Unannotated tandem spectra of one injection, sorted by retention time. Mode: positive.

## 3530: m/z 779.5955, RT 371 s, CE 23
99.9551 (2)  184.0733 (100)  185.0772 (6)  216.1992 (2)  223.8667 (2)
234.8502 (2)  464.4767 (2)  505.1058 (2)  600.3453 (2)  722.1424 (2)
779.5942 (51)

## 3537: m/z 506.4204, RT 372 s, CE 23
84.0978 (65)  177.8702 (77)  254.8583 (77)  256.0848 (88)  259.9765 (100)
444.5049 (91)

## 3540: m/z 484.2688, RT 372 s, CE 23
57.2809 (11)  60.7442 (11)  67.5631 (13)  106.6929 (10)  204.4997 (10)
220.5957 (11)  327.4851 (10)  484.2750 (100)

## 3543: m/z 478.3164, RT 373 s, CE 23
52.0313 (88)  59.0206 (83)  79.0554 (92)  85.0498 (86)  247.8935 (77)
334.3685 (97)  473.2950 (100)

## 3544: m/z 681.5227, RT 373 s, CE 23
184.0733 (100)  397.9912 (3)  474.8890 (2)  681.5228 (17)

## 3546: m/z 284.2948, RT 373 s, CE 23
284.2946 (100)

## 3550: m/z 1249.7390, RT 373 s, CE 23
1249.7388 (100)

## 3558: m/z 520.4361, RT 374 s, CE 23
163.8163 (52)  182.8386 (49)  186.0385 (49)  192.8304 (41)  242.7379 (49)
466.8181 (57)  499.5959 (46)  514.1904 (52)  520.4418 (100)

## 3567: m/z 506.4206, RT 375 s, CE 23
96.9495 (59)  119.1443 (60)  141.9986 (57)  145.9878 (49)  180.0085 (53)
180.8029 (64)  202.0657 (100)  238.7559 (52)  358.9935 (49)  372.2195 (56)

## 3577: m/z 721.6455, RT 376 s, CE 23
130.0517 (1)  138.9734 (1)  184.0732 (37)  300.3600 (1)  380.3163 (2)
467.3597 (3)  511.3161 (1)  703.5741 (2)  721.6448 (100)

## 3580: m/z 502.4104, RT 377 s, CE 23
143.9601 (19)  167.0555 (52)  273.2550 (18)  281.0510 (30)  299.0620 (100)
359.0272 (29)  415.0373 (78)  416.0389 (23)  489.4143 (35)

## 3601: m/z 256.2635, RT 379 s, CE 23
256.2632 (100)

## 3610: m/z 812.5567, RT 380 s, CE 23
86.0967 (1)  156.1305 (1)  177.9946 (1)  184.0734 (100)  202.0657 (2)
207.9872 (1)  207.9986 (6)  358.1260 (1)  364.0814 (1)  605.5478 (1)
725.5118 (1)  753.5040 (2)  776.5789 (2)  812.5577 (45)

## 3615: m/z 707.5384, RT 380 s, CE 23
82.9647 (2)  90.9833 (1)  184.0733 (100)  259.1336 (2)  543.8677 (2)
707.5394 (21)

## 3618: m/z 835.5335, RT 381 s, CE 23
94.8830 (8)  111.1328 (9)  169.9582 (8)  184.0732 (67)  300.0624 (8)
355.0699 (9)  356.0699 (12)  357.0670 (12)  575.5034 (100)  748.4945 (18)
835.5367 (28)

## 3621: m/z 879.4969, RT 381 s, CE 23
99.9580 (1)  112.9345 (1)  149.0681 (1)  170.7988 (1)  184.0732 (2)
234.9611 (1)  286.9903 (18)  455.7685 (1)  689.0083 (1)  879.4966 (100)

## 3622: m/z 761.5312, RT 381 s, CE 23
184.0732 (100)  185.0769 (10)  225.0431 (4)  281.0507 (6)  299.0619 (10)
300.0621 (7)  301.0593 (6)  361.0279 (6)  430.0888 (5)  431.0869 (5)
436.1080 (5)  498.3768 (5)  504.1078 (6)  506.1068 (7)

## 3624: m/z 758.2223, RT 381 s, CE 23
149.0450 (12)  167.0559 (15)  184.0734 (49)  221.0849 (11)  239.0956 (17)
281.0508 (29)  295.1033 (10)  299.0619 (100)  355.0701 (46)  359.0291 (39)
415.0362 (46)  429.0882 (68)  503.1072 (57)  617.5134 (19)

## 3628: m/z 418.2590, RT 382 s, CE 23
66.9900 (54)  86.8663 (59)  202.0657 (100)  214.7839 (55)  260.1437 (57)
381.4087 (51)

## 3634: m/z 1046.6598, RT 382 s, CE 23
884.6066 (1)  1046.6598 (100)

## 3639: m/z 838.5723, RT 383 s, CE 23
91.9358 (2)  100.8558 (2)  104.1071 (2)  122.0804 (1)  126.8992 (1)
184.0733 (100)  291.9046 (1)  319.7792 (2)  349.7389 (2)  417.7536 (1)
471.9088 (1)  499.8770 (1)  838.5728 (43)

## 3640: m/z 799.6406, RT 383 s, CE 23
133.0858 (2)  184.0733 (100)  185.0772 (2)  280.8810 (1)  403.2325 (2)
515.3578 (4)  516.3601 (5)  617.5006 (1)  631.8235 (1)  658.4251 (1)
659.5623 (2)  741.4898 (2)  783.6171 (2)  791.2094 (1)

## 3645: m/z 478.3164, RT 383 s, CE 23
61.0711 (90)  80.0092 (100)  100.9577 (100)  240.8781 (89)  254.3165 (97)

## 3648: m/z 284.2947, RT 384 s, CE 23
284.2945 (100)

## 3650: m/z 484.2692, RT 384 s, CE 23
57.0700 (9)  71.0853 (10)  133.0859 (18)  140.8819 (9)  157.9127 (8)
193.8001 (8)  467.3554 (18)  484.2741 (100)

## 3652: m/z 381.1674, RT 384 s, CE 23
64.9945 (2)  127.8603 (2)  145.9336 (2)  163.1589 (2)  266.1882 (2)
381.1671 (100)

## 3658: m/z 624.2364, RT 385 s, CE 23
104.1407 (51)  106.9695 (59)  141.1050 (54)  295.1022 (100)  373.0704 (63)

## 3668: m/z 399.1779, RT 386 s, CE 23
77.0666 (1)  116.1070 (2)  134.1179 (1)  380.3521 (1)  381.3541 (1)
399.1778 (100)

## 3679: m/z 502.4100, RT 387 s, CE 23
80.1117 (28)  136.8866 (30)  149.0453 (39)  169.1745 (34)  177.1422 (28)
179.0745 (29)  182.8061 (33)  207.8508 (30)  281.0518 (43)  299.0622 (100)
415.0365 (71)  472.7015 (38)

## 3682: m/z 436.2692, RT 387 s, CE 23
86.0556 (83)  125.9146 (95)  196.1039 (100)  221.7563 (91)  363.9652 (100)

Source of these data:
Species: Homo sapiens
Instrument: Thermo Orbitrap Exploris 240
Preparation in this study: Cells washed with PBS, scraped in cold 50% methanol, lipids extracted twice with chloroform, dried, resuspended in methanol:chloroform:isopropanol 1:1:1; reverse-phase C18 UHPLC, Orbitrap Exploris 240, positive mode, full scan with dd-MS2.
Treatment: mock infection
Material: cultured fibroblast cells
Strain: HFF-hTERT fibroblasts
Time: 48 hours post infection
Sample: infection status: Uninfected
Title: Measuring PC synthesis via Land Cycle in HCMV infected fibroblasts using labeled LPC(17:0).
